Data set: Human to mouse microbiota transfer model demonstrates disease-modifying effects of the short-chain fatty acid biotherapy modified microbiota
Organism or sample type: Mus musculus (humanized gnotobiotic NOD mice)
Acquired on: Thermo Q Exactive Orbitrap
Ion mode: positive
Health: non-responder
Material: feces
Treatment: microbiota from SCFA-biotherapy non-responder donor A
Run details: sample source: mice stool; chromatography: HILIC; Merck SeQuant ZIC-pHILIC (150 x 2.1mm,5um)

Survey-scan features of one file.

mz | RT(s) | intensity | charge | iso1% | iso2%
271.1288 | 855 | 2.7e6 | - | - | -
341.1707 | 855 | 1.9e6 | - | - | -
321.1293 | 855 | 1.7e6 | - | - | -
189.0876 | 855 | 1.6e6 | - | - | -
241.1187 | 855 | 1.6e6 | - | - | -
394.2093 | 855 | 1.3e6 | - | - | -
345.2145 | 855 | 1.1e6 | - | - | -
568.2716 | 855 | 1.0e6 | - | - | -
297.1086 | 855 | 1.0e6 | - | - | -
219.1345 | 855 | 9.8e5 | - | - | -
379.1836 | 856 | 2.0e6 | - | - | -
278.0877 | 856 | 1.1e6 | - | - | -
415.1723 | 856 | 1.0e6 | - | - | -
174.0878 | 857 | 3.8e6 | - | - | -
426.1990 | 857 | 1.4e6 | - | - | -
371.1811 | 857 | 1.3e6 | - | - | -
292.1588 | 858 | 2.6e6 | - | - | -
150.0764 | 858 | 2.2e6 | - | - | -
338.1448 | 858 | 2.0e6 | - | - | -
403.1349 | 858 | 1.1e6 | - | - | -
295.1138 | 859 | 4.2e6 | - | - | -
384.2130 | 859 | 3.2e6 | - | - | -
285.1570 | 859 | 1.9e6 | - | - | -
416.1549 | 859 | 1.3e6 | - | - | -
434.2247 | 859 | 1.0e6 | - | - | -
311.1607 | 860 | 2.6e6 | - | - | -
88.0394 | 860 | 1.1e6 | - | - | -
352.1871 | 861 | 2.7e6 | 1 | 17 | -
303.1554 | 861 | 1.1e6 | - | - | -
302.1705 | 862 | 2.7e6 | - | - | -
377.1920 | 862 | 1.1e6 | - | - | -
419.2133 | 862 | 1.0e6 | - | - | -
220.0821 | 863 | 4.1e6 | - | - | -
133.0690 | 864 | 3.4e6 | - | - | -
466.2290 | 864 | 1.2e6 | - | - | -
300.1561 | 864 | 9.7e5 | - | - | -
253.1104 | 865 | 2.8e6 | - | - | -
325.1761 | 865 | 1.8e6 | - | - | -
286.1484 | 865 | 1.3e6 | - | - | -
323.1451 | 865 | 1.0e6 | - | - | -
385.2166 | 865 | 9.8e5 | - | - | -
332.1610 | 866 | 2.0e6 | - | - | -
333.1648 | 866 | 1.7e6 | - | - | -
255.0978 | 866 | 1.4e6 | - | - | -
384.1762 | 866 | 1.1e6 | - | - | -
197.0427 | 866 | 9.9e5 | - | - | -
256.0932 | 867 | 3.4e6 | - | - | -
324.1561 | 867 | 2.4e6 | 1 | 18 | -
359.1598 | 867 | 1.5e6 | - | - | -
415.1939 | 867 | 1.5e6 | - | - | -
259.0814 | 867 | 1.4e6 | - | - | -
318.1776 | 867 | 1.0e6 | - | - | -
212.0543 | 868 | 2.0e6 | - | - | -
277.1224 | 868 | 1.8e6 | - | - | -
398.2043 | 868 | 2.2e6 | - | - | -
249.1450 | 868 | 1.6e6 | - | - | -
296.1608 | 868 | 1.1e6 | - | - | -
102.0550 | 869 | 2.7e6 | - | - | -
429.1987 | 869 | 1.6e6 | - | - | -
432.1730 | 869 | 1.1e6 | - | - | -
337.2130 | 869 | 1.1e6 | - | - | -
334.1615 | 870 | 3.6e6 | - | - | -
356.1818 | 870 | 2.9e6 | - | - | -
159.0768 | 870 | 2.3e6 | - | - | -
468.1346 | 870 | 1.5e6 | - | - | -
125.0762 | 871 | 3.8e6 | - | - | -
236.1862 | 871 | 3.1e6 | - | - | -
355.1856 | 872 | 1.6e6 | - | - | -
406.1943 | 872 | 1.6e6 | - | - | -
367.1711 | 872 | 1.6e6 | - | - | -
289.1393 | 872 | 1.3e6 | - | - | -
110.0714 | 872 | 1.2e6 | - | - | -
272.1121 | 873 | 2.8e6 | - | - | -
447.1545 | 873 | 2.7e6 | - | - | -
165.0885 | 873 | 2.1e6 | - | - | -
364.1876 | 873 | 2.0e6 | - | - | -
161.0924 | 873 | 9.9e5 | - | - | -
322.1394 | 874 | 1.9e6 | - | - | -
342.1668 | 874 | 1.6e6 | - | - | -
244.0931 | 874 | 1.2e6 | - | - | -
359.1932 | 874 | 1.1e6 | - | - | -
337.1428 | 874 | 1.1e6 | - | - | -
280.1034 | 875 | 9.9e5 | - | - | -
253.1193 | 876 | 5.0e6 | 1 | 22 | -
228.0983 | 876 | 1.9e6 | - | - | -
266.0963 | 876 | 1.5e6 | - | - | -
230.1137 | 877 | 5.0e6 | - | - | -
208.0723 | 877 | 4.3e6 | - | - | -
178.1080 | 877 | 2.3e6 | - | - | -
343.1987 | 877 | 2.2e6 | - | - | -
317.1938 | 877 | 1.5e6 | - | - | -
421.1455 | 877 | 1.3e6 | - | - | -
448.1932 | 877 | 1.0e6 | - | - | -
251.1120 | 877 | 1.0e6 | - | - | -
319.1981 | 879 | 2.6e6 | - | - | -
202.0715 | 879 | 2.3e6 | - | - | -
220.1186 | 879 | 2.2e6 | - | - | -
398.1923 | 879 | 1.6e6 | - | - | -
383.1166 | 879 | 1.6e6 | - | - | -
292.1393 | 879 | 4.9e6 | - | - | -
180.0871 | 879 | 3.7e6 | - | - | -
427.1829 | 879 | 3.4e6 | - | - | -
504.2223 | 879 | 1.0e6 | - | - | -
166.0867 | 879 | 1.0e6 | - | - | -
431.1659 | 880 | 1.3e6 | - | - | -
226.0824 | 880 | 1.2e6 | - | - | -
425.2402 | 881 | 1.6e6 | - | - | -
317.1466 | 882 | 3.0e6 | 1 | 24 | -
344.1979 | 882 | 3.0e6 | - | - | -
216.0982 | 882 | 2.1e6 | - | - | -
434.1654 | 882 | 1.6e6 | - | - | -
211.1081 | 882 | 1.3e6 | - | - | -
355.1490 | 882 | 1.3e6 | 1 | 36 | -
257.1132 | 882 | 1.1e6 | - | - | -
203.1032 | 883 | 2.8e6 | - | - | -
194.1030 | 883 | 1.5e6 | - | - | -
385.1240 | 883 | 1.0e6 | - | - | -
196.0822 | 884 | 1.1e6 | - | - | -
373.1591 | 885 | 2.7e6 | 1 | 40 | -
246.1453 | 885 | 1.2e6 | - | - | -
218.1139 | 886 | 1.8e6 | - | - | -
288.0755 | 886 | 1.0e6 | - | - | -
285.1225 | 887 | 1.4e6 | - | - | -
335.1616 | 887 | 9.8e5 | - | - | -
94.0622 | 888 | 3.7e6 | - | - | -
315.1543 | 888 | 3.3e6 | - | - | -
298.1765 | 888 | 2.8e6 | - | - | -
228.1083 | 888 | 1.7e6 | - | - | -
419.2035 | 888 | 1.2e6 | - | - | -
280.1660 | 888 | 1.1e6 | - | - | -
354.1660 | 888 | 1.1e6 | - | - | -
270.1190 | 888 | 1.0e6 | - | - | -
172.0608 | 889 | 4.8e6 | - | - | -
331.1260 | 889 | 4.2e6 | 1 | 22 | -
145.0974 | 889 | 3.4e6 | - | - | -
294.1479 | 889 | 3.3e6 | - | - | -
292.0856 | 889 | 1.6e6 | - | - | -
410.1661 | 889 | 4.9e6 | - | - | -
282.1567 | 890 | 2.1e6 | - | - | -
314.1363 | 890 | 1.3e6 | - | - | -
586.2836 | 890 | 1.2e6 | - | - | -
360.1670 | 890 | 1.2e6 | - | - | -
256.0819 | 891 | 3.7e6 | - | - | -
331.1982 | 891 | 2.6e6 | - | - | -
529.2626 | 891 | 1.2e6 | 1 | 38 | -
148.0439 | 891 | 1.1e6 | - | - | -
254.1504 | 891 | 1.0e6 | - | - | -
367.2228 | 892 | 3.5e6 | 1 | 25 | -
324.1556 | 892 | 2.7e6 | - | - | -
204.1236 | 892 | 1.4e6 | - | - | -
206.1028 | 893 | 4.6e6 | - | - | -
154.0746 | 893 | 4.1e6 | - | - | -
274.1394 | 893 | 3.8e6 | - | - | -
259.1404 | 893 | 3.7e6 | - | - | -
337.1607 | 893 | 3.5e6 | - | - | -
258.1453 | 893 | 1.3e6 | - | - | -
303.0684 | 893 | 1.1e6 | - | - | -
186.0878 | 893 | 1.0e6 | - | - | -
343.1870 | 893 | 9.8e5 | - | - | -
418.2022 | 894 | 3.3e6 | - | - | -
132.1022 | 894 | 1.3e6 | - | - | -
326.1718 | 894 | 1.1e6 | - | - | -
319.1495 | 895 | 1.4e6 | - | - | -
233.0637 | 895 | 1.2e6 | - | - | -
170.0436 | 895 | 1.2e6 | - | - | -
401.1920 | 895 | 1.1e6 | - | - | -
308.0646 | 896 | 2.7e6 | - | - | -
310.1137 | 896 | 2.0e6 | - | - | -
280.1397 | 896 | 1.9e6 | - | - | -
380.1557 | 896 | 1.4e6 | - | - | -
112.0507 | 896 | 1.3e6 | - | - | -
290.1357 | 897 | 4.7e6 | - | - | -
268.1039 | 897 | 2.6e6 | - | - | -
302.1477 | 897 | 2.2e6 | - | - | -
351.1757 | 897 | 2.1e6 | - | - | -
302.1709 | 897 | 2.0e6 | - | - | -
358.2093 | 897 | 2.0e6 | - | - | -
349.2124 | 897 | 1.4e6 | - | - | -
545.2575 | 897 | 1.2e6 | - | - | -
289.1875 | 898 | 4.0e6 | - | - | -
277.1225 | 898 | 2.7e6 | - | - | -
316.1873 | 898 | 2.3e6 | - | - | -
361.1722 | 898 | 1.6e6 | - | - | -
242.0663 | 898 | 1.5e6 | - | - | -
160.1084 | 899 | 3.4e6 | - | - | -
131.0534 | 899 | 2.9e6 | - | - | -
271.1048 | 899 | 1.9e6 | - | - | -
201.0875 | 899 | 1.2e6 | - | - | -
282.1074 | 899 | 4.2e6 | 1 | 18 | -
232.1296 | 899 | 2.1e6 | - | - | -
148.0735 | 899 | 1.5e6 | - | - | -
136.5898 | 899 | 1.5e6 | - | - | -
228.0512 | 899 | 1.3e6 | - | - | -
136.0640 | 900 | 3.8e6 | - | - | -
434.2135 | 900 | 3.1e6 | - | - | -
453.2093 | 900 | 2.4e6 | - | - | -
264.0483 | 900 | 2.0e6 | - | - | -
283.1288 | 900 | 1.6e6 | - | - | -
432.2468 | 900 | 1.5e6 | - | - | -
466.2293 | 900 | 1.4e6 | - | - | -
